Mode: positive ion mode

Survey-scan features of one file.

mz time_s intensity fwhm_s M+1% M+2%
113.013 824 3.6e1 12 - -
564.531 824 9.1e0 3 - -
182.963 824 4.8e1 10 - -
578.182 824 1.1e1 3 - -
438.411 824 9.1e0 7 - -
795.529 825 9.8e0 5 - -
450.415 826 1.6e1 5 - -
114.013 826 1.6e1 7 - -
138.972 826 1.4e1 6 - -
144.987 827 1.8e1 3 - -
256.916 827 1.3e1 3 - -
552.545 828 1.5e1 6 - -
101.510 828 1.4e1 5 - -
108.963 828 1.1e1 5 - -
473.332 829 1.1e1 4 - -
399.304 830 1.8e1 4 - -
429.316 830 1.4e1 4 - -
100.956 830 1.1e1 13 - -
101.065 830 1.9e1 6 - -
341.259 830 1.3e1 4 - -
183.953 830 1.3e1 4 - -
145.955 831 2.9e1 5 - -
110.018 832 2.7e1 6 - -
137.962 832 1.6e1 11 - -
140.955 832 1.4e1 5 - -
580.559 832 1.2e1 4 - -
562.530 832 1.2e1 5 - -
286.905 833 9.8e0 6 - -
313.899 833 1.3e1 2 - -
143.957 834 6.3e1 6 - -
114.012 834 1.6e1 6 - -
566.559 834 1.5e1 5 - -
143.961 835 6.7e1 12 - -
751.494 835 1.4e1 5 - -
101.504 835 1.3e1 6 - -
536.520 835 9.4e0 5 - -
113.965 836 2.8e1 5 - -
158.963 836 2.3e1 13 - -
592.581 836 1.5e1 3 - -
243.885 837 4.5e1 23 - -
634.618 837 1.0e1 2 - -
182.964 837 5.5e1 12 - -
140.953 837 1.1e1 4 - -
478.441 837 1.0e1 5 - -
101.069 838 2.4e1 8 - -
487.348 838 1.2e1 5 - -
101.965 838 8.1e0 2 - -
157.083 839 2.9e1 15 - -
165.985 839 2.2e1 5 - -
154.971 839 1.9e1 4 - -
138.971 840 1.7e1 6 - -
594.598 840 1.3e1 4 - -
550.507 840 1.5e1 5 - -
101.009 840 9.9e0 3 - -
184.984 841 6.1e1 6 - -
101.507 841 1.5e1 6 - -
114.012 841 1.2e1 20 - -
341.253 841 1.1e1 4 - -
636.645 841 9.1e0 6 - -
113.964 841 2.6e1 6 - -
492.442 841 1.0e1 3 - -
552.540 842 1.3e1 5 - -
538.526 842 1.3e1 9 - -
670.617 842 8.1e0 3 - -
427.382 843 9.1e0 10 - -
140.993 843 4.7e1 5 - -
575.398 843 1.9e1 6 - -
578.561 843 1.6e1 5 - -
494.458 843 1.0e1 5 - -
522.497 843 1.0e1 4 - -
142.990 844 2.1e1 5 - -
490.433 844 1.6e1 10 - -
795.524 844 9.1e0 6 - -
101.004 844 1.0e1 5 - -
313.902 844 1.0e1 8 - -
186.974 845 4.1e1 5 - -
620.612 846 1.2e1 4 - -
115.965 846 3.0e1 25 - -
101.503 846 1.4e1 8 - -
100.010 847 2.3e1 49 - -
113.961 847 1.8e1 8 - -
141.977 848 4.1e1 4 - -
110.016 848 2.0e1 14 - -
487.359 848 1.9e1 3 - -
101.069 848 2.7e1 6 - -
575.394 848 1.4e1 3 - -
582.594 848 1.1e1 3 - -
112.515 849 3.7e1 83 - -
355.279 849 1.7e1 4 - -
480.442 849 1.4e1 6 - -
560.530 849 1.3e1 7 - -
101.009 849 1.1e1 9 - -
128.952 849 8.1e0 5 - -
141.954 849 2.4e1 4 - -
526.415 849 1.2e1 8 - -
426.409 849 1.2e1 5 - -
550.522 850 1.5e1 8 - -
622.604 850 1.2e1 5 - -
751.501 850 1.2e1 3 - -
141.981 851 4.8e1 3 - -
